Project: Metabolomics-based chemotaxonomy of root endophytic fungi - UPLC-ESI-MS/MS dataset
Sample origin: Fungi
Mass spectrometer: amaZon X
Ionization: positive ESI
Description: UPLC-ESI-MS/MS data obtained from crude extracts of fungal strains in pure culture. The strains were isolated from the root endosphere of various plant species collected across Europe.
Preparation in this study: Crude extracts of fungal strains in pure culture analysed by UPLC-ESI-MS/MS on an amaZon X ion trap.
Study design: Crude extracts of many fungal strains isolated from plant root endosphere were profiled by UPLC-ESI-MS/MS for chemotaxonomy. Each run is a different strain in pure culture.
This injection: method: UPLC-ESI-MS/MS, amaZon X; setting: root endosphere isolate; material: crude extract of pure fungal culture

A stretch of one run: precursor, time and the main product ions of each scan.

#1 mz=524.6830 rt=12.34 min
m_z: [313.2638, 359.1950, 360.2021, 359.6776, 314.3121, 360.7348, 357.7236, 387.1877, 331.2647, 479.1531, 361.2437, 358.6837, 481.1722, 480.2151, 332.3065, 315.2379, 389.1080, 298.1786, 358.1602, 405.1603]
h: [100, 94, 36, 34, 19, 19, 10, 8, 7, 6, 6, 5, 5, 4, 4, 4, 3, 3, 3, 3]

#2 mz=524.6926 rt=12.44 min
m_z: [359.2293, 313.2812, 360.1849, 359.6918, 314.2892, 360.6757, 357.7602, 479.1544, 331.2212, 361.1720, 479.3916, 240.0988, 387.1302, 358.3035, 461.2034, 480.2427]
h: [100, 82, 53, 35, 15, 13, 11, 7, 6, 6, 6, 6, 5, 4, 4, 3]

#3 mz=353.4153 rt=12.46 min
m_z: [334.1375, 335.2291, 217.0845, 252.1143, 340.1217, 237.0640, 340.2742, 170.9906, 129.1152, 294.1782, 318.0845, 310.3344]
h: [100, 25, 16, 11, 10, 9, 8, 8, 7, 7, 6, 6]

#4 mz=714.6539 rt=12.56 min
m_z: [668.3502, 669.3588, 696.4124, 697.3114, 640.4004, 210.1945, 670.3375, 641.3737, 694.3143, 433.2981, 638.4171, 695.6326, 214.1268, 541.3340, 667.3379, 228.1712, 696.7673]
h: [100, 42, 42, 19, 19, 11, 8, 8, 4, 4, 4, 4, 4, 4, 3, 3, 3]

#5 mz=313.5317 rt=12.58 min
m_z: [257.2112, 137.1623, 239.1394, 173.1071, 123.1492, 210.8735, 296.2155, 301.9907, 221.1943, 294.3339, 147.1312, 267.1180, 172.2090, 177.1466, 240.0532, 303.3342, 151.1117, 286.3341, 214.9462, 209.1172, 251.9780, 219.2742]
h: [100, 77, 58, 48, 47, 44, 40, 34, 34, 30, 26, 24, 23, 22, 22, 22, 21, 21, 21, 20, 19, 18]

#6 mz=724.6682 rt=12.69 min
m_z: [670.3773, 671.3627, 688.3684, 689.3809, 657.4019, 706.3635, 523.3483, 570.3432, 623.3202, 656.3466, 605.3534, 620.3831, 399.1651, 639.4156, 624.3422, 546.2242, 638.3087, 640.3460, 658.3459, 571.3276, 621.3889, 541.3013]
h: [100, 50, 29, 19, 16, 12, 11, 10, 9, 9, 7, 7, 6, 6, 6, 6, 5, 5, 5, 5, 5, 5]

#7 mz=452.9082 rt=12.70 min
m_z: [312.3886, 313.3703, 310.3649, 184.2060, 433.1752]
h: [100, 26, 12, 5, 3]

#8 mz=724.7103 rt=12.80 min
m_z: [670.3546, 706.3571, 671.3590, 688.3732, 707.3698, 705.4188, 689.3954, 570.2973, 434.3162, 623.3544, 657.4262, 639.3743, 656.3209, 399.2633, 523.3147, 435.2927, 620.3671, 638.4357, 564.3269, 658.3427, 675.4697, 571.3009]
h: [100, 67, 56, 47, 23, 23, 21, 20, 16, 15, 14, 10, 10, 9, 8, 8, 8, 7, 7, 7, 7, 6]

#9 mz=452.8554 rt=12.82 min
m_z: [312.3768, 413.2272, 411.2009, 309.1761, 432.8900, 431.6993, 325.1548, 432.1494, 410.2198, 432.4489, 431.3315, 434.3041, 433.2061, 295.1305, 435.2189, 337.1558, 410.7743, 450.2686, 436.3009, 450.8268, 430.7781, 339.1589]
h: [100, 70, 31, 22, 16, 16, 15, 14, 14, 14, 11, 11, 10, 9, 7, 7, 6, 5, 5, 5, 5, 4]

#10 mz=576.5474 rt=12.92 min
m_z: [558.2820, 560.4060, 557.3224, 559.2893, 531.1500, 532.1652, 529.2442, 530.2691, 540.2933, 541.2246, 560.6476, 479.0181, 539.1683, 545.2012, 297.1903, 561.6679, 403.2240, 480.2151, 517.1101, 574.8782, 535.0803, 291.1675]
h: [100, 59, 59, 40, 25, 13, 13, 13, 11, 11, 10, 10, 9, 8, 8, 7, 7, 7, 7, 7, 7, 6]

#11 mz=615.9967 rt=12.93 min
m_z: [336.1039, 569.2430, 596.3365, 570.2343, 335.2136, 337.1649, 385.2177, 485.2817, 597.2747, 414.1635, 401.3378, 454.2932, 467.2559, 571.2964, 598.3196, 320.3521, 585.2085, 415.2280, 551.2906, 236.0234, 586.3408, 597.4940]
h: [100, 86, 54, 36, 27, 23, 23, 22, 12, 12, 10, 9, 8, 8, 8, 7, 7, 7, 6, 6, 6, 6]

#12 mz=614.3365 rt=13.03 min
m_z: [336.1110, 586.2689, 337.0953, 595.3802]
h: [100, 19, 17, 14]

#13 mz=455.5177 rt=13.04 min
m_z: [438.3690, 413.0646, 330.2181, 437.3893, 411.2782, 409.2781, 321.0844, 371.0601, 328.3042, 410.1991, 436.5252, 398.7108, 435.0416, 450.9319, 312.2201, 425.3182, 329.1083, 414.9922, 422.4767, 438.7896, 331.2296, 424.3463]
h: [100, 23, 21, 21, 20, 18, 12, 11, 11, 11, 10, 10, 10, 10, 10, 10, 10, 9, 9, 9, 9, 9]

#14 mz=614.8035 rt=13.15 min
m_z: [586.2933, 336.0875, 598.3318, 595.3464, 207.9970, 337.1124, 301.2503, 596.3254, 307.0536, 580.3292, 498.2693, 470.1776, 334.1256, 292.0338, 598.5881, 569.2468, 500.2835, 597.3295, 414.1013, 516.1896, 528.2334, 342.2105]
h: [100, 90, 47, 41, 33, 28, 22, 18, 17, 16, 16, 16, 15, 14, 11, 10, 10, 9, 8, 8, 7, 7]

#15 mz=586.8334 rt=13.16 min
m_z: [568.5353, 526.4965, 270.2349, 328.3055, 508.4986, 527.5466, 569.5392, 268.2540, 551.5360, 509.5239, 271.2686, 528.5116, 570.3390, 550.4479, 585.2848, 329.2941, 300.1696, 570.5868, 541.3381, 539.3402, 293.2201, 569.1011]
h: [100, 86, 43, 42, 39, 30, 28, 21, 11, 10, 8, 8, 7, 7, 7, 7, 6, 5, 5, 5, 5, 5]

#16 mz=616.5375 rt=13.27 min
m_z: [336.1375, 586.3150, 597.3314, 414.1548, 587.3375, 415.1908, 598.3678, 437.1853, 599.4244, 338.0552, 319.2708, 399.2439, 337.0989, 558.2787, 301.2454, 470.1998, 592.3659, 584.2432, 289.0807, 318.1048, 585.2947, 527.2777]
h: [100, 87, 87, 57, 52, 51, 49, 49, 44, 38, 36, 36, 35, 34, 31, 30, 28, 28, 27, 27, 27, 26]

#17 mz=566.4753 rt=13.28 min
m_z: [387.2553, 388.2422, 387.7371, 388.7439, 386.2435, 386.7868, 385.7580]
h: [100, 52, 44, 16, 6, 4, 4]

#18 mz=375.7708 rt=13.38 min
m_z: [249.1526, 251.1479, 250.1575, 277.1722, 223.1533, 252.1193, 209.1773, 235.1177, 291.1874, 305.1843, 211.1259, 157.0937, 263.1749, 197.1479, 195.1207, 278.2271, 207.1311, 221.1497, 292.1315, 248.2599, 224.1267, 236.1288]
h: [100, 73, 36, 22, 21, 18, 14, 13, 12, 12, 10, 9, 9, 7, 7, 7, 7, 5, 4, 4, 4, 4]

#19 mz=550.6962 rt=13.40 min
m_z: [294.2854, 300.2733, 295.2677, 532.4368, 282.3132]
h: [100, 17, 16, 7, 7]

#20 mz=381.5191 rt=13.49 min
m_z: [310.3655, 365.3575, 177.0782, 265.0844, 210.1465, 294.2093, 363.9906, 183.1454, 347.3652, 354.3961, 228.2366]
h: [100, 67, 34, 29, 27, 18, 14, 11, 11, 10, 5]

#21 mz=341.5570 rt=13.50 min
m_z: [285.2606, 125.1331, 121.1560, 111.0923, 137.1790, 267.2584, 109.1146, 286.2254, 322.3969, 167.0531, 178.9733, 103.0457, 150.8686, 329.0250, 268.1781, 222.7722, 107.1464, 276.2405, 216.1154, 191.2097, 135.1141, 298.1152]
h: [100, 25, 22, 20, 17, 15, 14, 14, 11, 10, 9, 9, 8, 7, 6, 6, 6, 6, 6, 5, 5, 5]

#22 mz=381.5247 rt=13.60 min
m_z: [339.1743, 363.2260, 256.1159, 353.1155, 335.2480, 213.2718, 294.2466, 255.1779, 163.0797, 281.2718, 280.1155, 308.1216, 183.0839, 138.0843, 321.2092, 187.1464, 109.0802, 295.2809, 211.0845, 227.1154, 282.2408, 362.3316]
h: [100, 37, 36, 31, 30, 27, 26, 24, 22, 21, 21, 19, 18, 18, 17, 17, 16, 15, 15, 15, 14, 13]

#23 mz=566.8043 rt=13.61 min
m_z: [387.2096, 341.3130, 388.2213, 387.7276, 296.1162, 388.7463, 342.3641, 551.4232, 385.6879, 507.2488, 254.0920, 508.1191, 314.1309, 389.2172, 386.2047, 509.1580, 359.2482]
h: [100, 52, 49, 41, 34, 15, 12, 8, 5, 5, 5, 4, 4, 4, 4, 3, 3]

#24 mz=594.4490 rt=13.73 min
m_z: [296.1216, 558.2769, 576.2700, 298.1329, 314.1085, 559.2810, 577.3281, 297.0642, 575.2107, 315.1306, 557.8724, 540.3490, 266.1219, 314.6862, 541.2849, 575.4153, 184.0990, 526.3035, 355.0220, 280.1057, 508.2745, 510.3241]
h: [100, 76, 71, 33, 24, 24, 23, 15, 12, 8, 7, 7, 7, 6, 6, 6, 6, 6, 6, 5, 4, 4]

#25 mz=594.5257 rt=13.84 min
m_z: [576.2965, 575.4432, 296.1088, 558.3250, 577.3511, 314.1095, 559.2658, 298.0984, 574.5928, 297.1260, 576.7354, 540.2303, 266.1326, 578.2089, 533.5294, 280.2120, 466.3623, 312.1006, 527.3104, 526.2860, 278.0832, 313.1070]
h: [100, 79, 69, 61, 26, 23, 19, 17, 11, 11, 7, 6, 5, 5, 4, 4, 4, 4, 3, 3, 3, 3]

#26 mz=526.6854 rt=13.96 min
m_z: [270.2939, 508.4554, 271.3117, 300.2635, 509.5184, 283.2782, 525.1750, 484.1889, 481.2780, 282.3129, 327.1210, 483.3474, 250.1996, 509.2113, 503.9836, 248.2531, 480.2302, 507.2578, 503.3308]
h: [100, 35, 24, 17, 16, 13, 8, 7, 5, 5, 5, 5, 5, 5, 4, 4, 4, 3, 3]

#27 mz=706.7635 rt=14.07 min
m_z: [688.3757, 670.4040, 623.3965, 523.3041, 671.3851, 689.3414, 624.3452, 656.3943, 657.3649, 524.3063, 639.3711, 638.3433, 570.3088, 658.3559, 556.2850, 652.3652, 668.4012, 588.3534, 659.3813, 626.4655, 642.3578, 690.3267]
h: [100, 98, 78, 59, 55, 46, 38, 28, 25, 23, 14, 12, 11, 10, 8, 8, 8, 7, 7, 6, 6, 6]

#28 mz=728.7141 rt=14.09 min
m_z: [698.3858, 697.4479, 699.3654, 700.3562, 680.4450, 679.4222, 654.3120, 682.3640]
h: [100, 84, 42, 7, 7, 6, 5, 3]

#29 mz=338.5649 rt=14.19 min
m_z: [303.2835, 321.2867, 322.2847, 304.2856, 149.1806, 163.1575, 135.1440, 191.2181, 123.0715, 219.1504, 198.1760, 282.3133, 137.1188, 240.2337, 125.1295, 121.1231, 233.2183, 142.1266, 170.1851, 107.1264, 156.1707, 254.2026]
h: [100, 99, 23, 23, 13, 11, 9, 8, 7, 7, 7, 7, 6, 6, 6, 6, 5, 5, 5, 5, 5, 4]

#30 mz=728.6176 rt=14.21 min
m_z: [698.3837, 697.3998, 699.3856, 680.3210, 654.2906, 682.3436, 700.3955, 655.2436, 533.2671, 679.3859, 683.3436, 580.3217, 726.4680, 473.3468]
h: [100, 90, 38, 9, 7, 6, 6, 5, 5, 5, 3, 3, 3, 3]

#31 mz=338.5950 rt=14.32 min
m_z: [303.2784, 321.2689, 149.1055, 304.2371, 322.3091, 205.0873, 319.1437, 135.1427, 212.1546, 219.2775, 163.2030, 233.2367, 226.2267, 185.0095, 254.2314, 224.9796, 191.0737, 156.1927, 198.1556, 249.0010, 184.1047, 268.2116]
h: [100, 97, 17, 14, 14, 10, 9, 8, 8, 8, 8, 7, 7, 7, 7, 6, 6, 6, 6, 5, 5, 5]

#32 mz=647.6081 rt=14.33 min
m_z: [527.3470, 441.2574, 528.3524, 645.3344, 591.2965, 515.2951, 415.2829, 385.2393, 442.2370, 329.1032, 592.3171, 347.1306, 529.3512, 567.3492, 235.0739, 416.3374, 549.5405, 597.3907, 629.2472, 613.3422, 543.3551, 291.0925]
h: [100, 75, 53, 48, 24, 21, 18, 17, 16, 13, 11, 11, 11, 11, 8, 7, 7, 6, 6, 6, 6, 6]

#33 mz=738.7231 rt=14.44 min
m_z: [670.3574, 671.3469, 688.3977, 477.2808, 689.3414, 523.2729, 672.3950, 736.4081, 577.3064, 595.3901, 505.2341, 596.3350, 495.2509, 552.3297, 478.2829, 570.1862, 524.2750, 652.3948, 626.3759]
h: [100, 47, 11, 8, 8, 7, 6, 6, 4, 4, 4, 4, 4, 4, 3, 3, 3, 3, 3]

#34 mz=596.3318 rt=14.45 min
m_z: [296.1081, 560.3499, 578.3419, 297.1158, 298.0891, 314.0911, 561.3052, 579.2676, 315.0906, 478.1353]
h: [100, 17, 15, 9, 8, 7, 7, 5, 4, 3]

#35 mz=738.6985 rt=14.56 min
m_z: [736.3559, 670.3787, 733.5068, 671.3450, 688.3728, 734.5532, 735.4097, 523.3127, 720.3335, 616.4018, 689.3934, 495.2840, 721.3608, 653.3542, 617.4855, 389.2160, 477.2934, 718.4648, 690.4550, 702.3766, 497.2678, 441.2591]
h: [100, 80, 61, 45, 19, 11, 11, 10, 9, 8, 8, 7, 7, 6, 6, 6, 6, 6, 5, 5, 5, 5]

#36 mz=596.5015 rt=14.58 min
m_z: [579.3174, 296.1393, 580.3712, 578.4014, 561.3011, 297.1096, 560.1060, 562.3239, 441.2140, 560.3296, 327.1730, 594.3284, 341.3161, 371.1585, 577.3668, 581.4769, 385.1524, 298.1304, 340.3778, 562.0084, 491.3680, 578.7678]
h: [100, 52, 33, 16, 14, 10, 9, 8, 8, 7, 7, 6, 6, 6, 6, 5, 5, 5, 4, 4, 4, 4]

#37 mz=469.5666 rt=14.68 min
m_z: [270.1841, 450.3936, 450.9509, 317.0243, 426.1781, 451.1848, 259.1779, 270.2937, 314.2719, 449.3547, 150.0834, 326.9598, 218.1780, 339.2192, 283.1273, 451.7986, 452.3277, 405.3565, 412.2239, 437.3109, 340.1781, 271.2545]
h: [100, 71, 54, 40, 39, 38, 36, 36, 33, 32, 32, 32, 29, 28, 25, 23, 23, 22, 22, 22, 21, 20]

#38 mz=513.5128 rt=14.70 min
m_z: [283.3372, 511.3805, 256.2788, 327.2117, 496.2170, 288.9988, 301.1780, 235.0783, 269.0501, 495.2794, 494.3830, 491.4910, 313.2943, 471.9879, 471.1881, 484.2413, 485.0680, 309.0535, 479.1476, 494.5366, 342.2094, 493.8983]
h: [100, 74, 65, 55, 54, 39, 36, 33, 32, 32, 31, 30, 29, 25, 24, 22, 22, 21, 21, 20, 20, 19]

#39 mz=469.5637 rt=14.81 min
m_z: [283.0916, 451.0323, 450.2479, 423.2509, 452.2767, 453.2938, 396.3412, 451.3479, 230.2209, 438.3721, 342.2595, 359.2427, 369.2753, 407.2285, 325.2180, 381.1255, 373.0742, 314.3542, 451.8509, 450.5042, 421.7837, 391.3083]
h: [100, 70, 57, 44, 44, 40, 38, 32, 29, 29, 28, 27, 26, 25, 24, 21, 19, 19, 19, 18, 18, 18]

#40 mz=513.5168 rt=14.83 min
m_z: [327.1676, 452.3452, 283.2245, 471.2007, 312.2523, 453.2624, 256.2671, 368.2287, 436.3615, 495.3793, 472.1955, 496.2635, 511.4119, 257.2405, 311.3429, 369.2754, 457.3384, 284.2082, 454.2177, 494.4812, 473.2118, 302.1883]
h: [100, 91, 81, 76, 73, 70, 57, 47, 41, 37, 28, 27, 27, 27, 26, 25, 21, 21, 20, 20, 20, 19]

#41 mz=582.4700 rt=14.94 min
m_z: [445.3397, 552.3213, 565.3844, 563.3068, 302.1457, 327.1683, 566.2554, 272.0853, 269.2343, 273.1145, 446.3426, 409.2531, 518.3879, 553.2780, 554.3285, 494.2090, 383.2719, 564.2958, 311.3389, 371.2900, 537.2549, 316.0408]
h: [100, 90, 29, 28, 27, 26, 24, 23, 22, 18, 17, 16, 16, 15, 15, 14, 13, 13, 12, 11, 11, 11]

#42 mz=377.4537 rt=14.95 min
m_z: [293.2112, 251.1602, 294.2069, 253.1905, 307.2312, 283.2402, 183.1063, 297.2383, 227.1714, 279.1810, 223.1537, 335.1803, 209.1271, 252.2144, 237.1636, 269.2213, 199.1293, 308.1956, 197.1176, 291.1866, 295.2240, 211.1632]
h: [100, 48, 31, 28, 25, 20, 13, 13, 9, 9, 8, 8, 8, 7, 7, 7, 7, 6, 6, 6, 6, 5]

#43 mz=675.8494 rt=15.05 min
m_z: [541.2908, 389.1390, 419.1479, 420.1814, 658.3133, 645.3486, 657.3859, 542.3141, 390.1027, 285.0206, 336.1158, 646.3546, 391.1870, 505.3492, 450.1544, 366.2406, 523.4550, 534.2095]
h: [100, 80, 72, 27, 22, 22, 20, 19, 18, 10, 10, 7, 4, 4, 4, 3, 3, 3]

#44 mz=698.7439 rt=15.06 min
m_z: [501.2877, 519.3329, 653.3582, 385.2921, 502.2964, 654.3254, 386.2719, 520.2361, 515.2225, 533.2651, 503.3616, 520.4382, 635.2630, 367.2405, 517.2449, 655.0833, 521.3063]
h: [100, 52, 46, 40, 35, 24, 12, 11, 6, 5, 5, 5, 4, 4, 4, 3, 3]

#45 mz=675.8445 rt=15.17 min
m_z: [541.2522, 389.1510, 419.1171, 656.4334, 563.3271, 542.2628, 657.3628, 658.4305, 350.1473, 463.2783, 655.5027, 673.0345, 549.1631, 673.4004, 543.3514, 336.1310, 564.2748, 655.2460, 445.2878, 544.3109, 390.2255, 420.1078]
h: [100, 77, 73, 52, 49, 44, 40, 37, 34, 32, 28, 26, 26, 24, 23, 22, 21, 20, 18, 18, 18, 15]

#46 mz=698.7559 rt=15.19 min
m_z: [653.3203, 501.3095, 519.2772, 385.2712, 654.3416, 502.3237, 520.3140, 533.1924, 696.5947, 515.3107, 518.3115, 517.4570, 653.8728, 516.2672, 430.1793, 386.1740, 397.1448, 682.3726, 384.2917, 497.3156, 661.3198, 519.5830]
h: [100, 99, 56, 45, 44, 39, 24, 9, 9, 6, 5, 5, 5, 5, 4, 4, 4, 4, 4, 4, 4, 3]

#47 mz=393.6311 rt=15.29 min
m_z: [268.1479, 269.1624, 267.1586, 335.2185, 199.1315, 211.1107, 251.1795, 270.1627, 309.1920, 375.2294, 181.0999, 212.0844, 265.2026, 249.1143, 253.1591, 283.2117, 225.1306, 239.1513, 336.3442, 213.0443, 223.1368, 226.2122]
h: [100, 35, 23, 12, 10, 10, 7, 7, 6, 5, 4, 4, 4, 4, 4, 4, 4, 4, 3, 3, 3, 3]

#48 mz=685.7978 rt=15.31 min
m_z: [637.7748, 615.4640, 619.2486, 630.2474, 489.3032, 668.4067, 611.4308, 401.3658, 552.7729, 446.2719, 551.8971, 667.1824, 196.1152, 481.7716, 618.9965, 575.5645, 669.4282, 552.2291, 625.5215, 640.5522, 629.3384, 683.2417]
h: [100, 80, 74, 69, 69, 54, 54, 54, 53, 52, 45, 38, 33, 32, 26, 22, 21, 18, 17, 15, 13, 9]

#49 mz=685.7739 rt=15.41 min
m_z: [640.2891, 641.3547, 552.2109, 664.0831, 423.3034, 421.2105, 428.9284, 667.4006, 668.3345, 528.1393, 647.3970, 228.1474, 681.4915, 568.0840, 642.0220, 665.7089, 630.3060, 463.2405, 684.2722, 634.3961, 620.1479, 683.4897]
h: [100, 40, 35, 31, 27, 27, 26, 23, 21, 18, 15, 14, 14, 14, 13, 11, 11, 10, 10, 9, 9, 9]

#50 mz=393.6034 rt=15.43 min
m_z: [268.1516, 269.1560, 267.1553, 335.2452, 199.1096, 309.2086, 375.2718, 336.2696, 211.1545, 283.2135, 251.1533, 253.1321, 291.2311, 270.1752, 377.2897, 241.1246, 227.1320, 311.2386, 323.1683, 215.0884, 209.1664, 225.1182]
h: [100, 36, 21, 13, 11, 9, 8, 6, 6, 6, 6, 6, 5, 5, 5, 5, 4, 4, 4, 3, 3, 3]

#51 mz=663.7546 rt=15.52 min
m_z: [607.3014, 551.2994, 608.2999, 552.2669, 495.2672, 609.2557, 496.2445, 553.2830]
h: [100, 65, 38, 20, 13, 5, 4, 4]

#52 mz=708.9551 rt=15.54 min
m_z: [663.4106, 664.3316, 607.3243, 608.3129, 665.3794]
h: [100, 51, 29, 11, 7]

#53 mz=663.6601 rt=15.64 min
m_z: [607.3243, 551.2711, 608.3105, 552.2779, 495.2354, 549.3008, 496.2745, 550.2784, 609.3098, 336.2102]
h: [100, 54, 35, 16, 12, 9, 6, 5, 5, 3]

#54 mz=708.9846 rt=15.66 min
m_z: [663.3928, 664.3463, 607.3213, 663.5995, 608.3335, 665.3845]
h: [100, 49, 25, 13, 9, 9]

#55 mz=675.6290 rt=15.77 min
m_z: [563.2590, 336.1609, 549.2318, 519.2962, 419.1693, 350.1556, 520.3061, 541.3043, 673.3632, 501.3597, 463.1954, 564.2205, 656.3711, 337.2202, 531.1425, 464.2856, 657.4066, 655.3993, 601.5415, 481.1685, 602.3885, 450.2299]
h: [100, 93, 55, 46, 41, 35, 35, 32, 27, 23, 23, 23, 21, 19, 17, 16, 16, 15, 15, 12, 12, 12]

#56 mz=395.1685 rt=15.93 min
m_z: [268.1371, 377.2943, 269.1627, 311.2259, 335.2384, 251.1478, 267.1282, 375.2920, 249.1184, 171.1223, 293.1738, 283.2520, 393.0743, 172.1443, 378.2206, 309.0586, 228.2510, 173.1109, 229.2032, 211.1848, 241.1490, 214.2406]
h: [100, 68, 63, 44, 24, 22, 21, 17, 17, 16, 14, 13, 13, 12, 12, 12, 11, 11, 10, 10, 9, 9]

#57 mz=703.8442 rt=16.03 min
m_z: [569.3464, 389.1617, 419.1668, 685.4332, 570.3583, 390.1397, 686.2847, 673.3464, 577.2448, 420.0997, 284.9915, 496.2096, 350.2138, 674.2405, 391.1536, 351.1716, 561.3966, 515.3345, 477.3031, 702.3066, 572.3849, 600.4596]
h: [100, 81, 71, 52, 36, 27, 21, 12, 11, 10, 9, 7, 7, 7, 7, 7, 6, 5, 5, 5, 5, 5]

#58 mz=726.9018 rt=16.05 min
m_z: [529.3347, 547.3251, 413.3229, 530.3409, 681.3942, 548.2736, 682.3396, 681.0896, 414.3093, 545.3307, 682.0001, 544.3345, 561.1881, 549.3333, 683.3038, 543.2737, 531.4514, 546.4088]
h: [100, 70, 55, 35, 35, 23, 18, 14, 10, 8, 8, 6, 5, 5, 5, 4, 4, 3]

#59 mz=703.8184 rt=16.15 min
m_z: [577.2634, 350.1547, 569.3165, 419.1661, 389.1490, 578.2853, 685.4587, 570.3215, 686.3995, 477.1753, 232.1130, 687.2478, 351.1863, 701.2356, 495.2771, 604.7094, 685.0699, 639.2300, 420.1195, 544.7275, 673.3903, 656.4036]
h: [100, 75, 67, 53, 51, 48, 37, 32, 29, 29, 22, 19, 19, 18, 16, 15, 14, 12, 12, 12, 12, 11]

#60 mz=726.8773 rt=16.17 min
m_z: [529.3217, 682.3404, 547.3112, 681.4103, 413.3159, 530.2842, 548.3901, 414.3216, 681.0131, 683.3760, 531.2893, 561.2830, 724.4708, 447.3175, 546.9160, 545.2280, 210.0769, 724.8123, 563.2466, 467.2135, 545.4030, 681.9600]
h: [100, 68, 65, 53, 43, 29, 18, 13, 13, 12, 8, 7, 6, 6, 5, 5, 4, 4, 4, 3, 3, 3]
